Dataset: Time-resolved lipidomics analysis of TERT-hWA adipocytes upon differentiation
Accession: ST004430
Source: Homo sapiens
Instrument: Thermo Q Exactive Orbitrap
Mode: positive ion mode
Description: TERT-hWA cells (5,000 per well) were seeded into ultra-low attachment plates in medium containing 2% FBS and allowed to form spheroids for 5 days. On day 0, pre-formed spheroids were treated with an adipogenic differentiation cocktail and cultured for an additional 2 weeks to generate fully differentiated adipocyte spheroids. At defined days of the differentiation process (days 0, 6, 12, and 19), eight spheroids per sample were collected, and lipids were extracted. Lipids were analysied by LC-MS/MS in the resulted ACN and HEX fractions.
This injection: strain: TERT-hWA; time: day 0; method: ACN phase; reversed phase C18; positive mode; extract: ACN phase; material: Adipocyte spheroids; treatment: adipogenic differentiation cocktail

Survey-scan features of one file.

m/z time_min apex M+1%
269.1363 30.72 2.3e5 -
285.1311 30.72 1.8e5 -
267.1206 30.76 2.0e5 -
253.1801 30.81 1.9e5 -
614.4845 30.94 2.4e5 -
425.2152 31.07 2.0e5 -
483.4093 31.29 1.7e5 -
309.2039 31.56 2.5e5 -
281.1735 31.56 1.9e5 -
398.8879 31.56 1.7e5 -
299.1469 31.60 1.6e5 -
383.2045 31.64 7.4e5 -
554.4631 31.64 2.9e5 25
271.1155 31.64 2.2e5 -
284.9104 31.78 3.3e5 -
269.2095 31.82 1.9e5 -
348.9904 31.91 2.4e5 -
553.4599 32.00 7.7e5 -
349.0603 32.00 1.6e5 -
540.4477 32.04 2.2e5 -
313.1622 32.04 1.7e5 -
335.1255 32.17 1.2e6 -
329.1574 32.17 1.7e5 -
512.4165 32.22 3.1e5 -
478.8444 32.22 2.1e5 -
415.2729 32.22 1.8e5 -
319.2246 32.22 1.8e5 -
412.8536 32.22 1.7e5 -
302.1447 32.31 4.3e5 -
393.2986 32.31 3.6e5 -
328.0117 32.31 3.1e5 -
546.8318 32.31 1.9e5 -
311.1468 32.35 2.0e5 -
350.9873 32.44 2.3e5 -
327.1417 32.44 1.9e5 -
336.1289 32.48 2.7e5 -
437.8756 32.48 1.7e5 -
301.1413 32.53 2.4e6 -
340.9290 32.53 5.1e5 16
272.9416 32.53 4.1e5 -
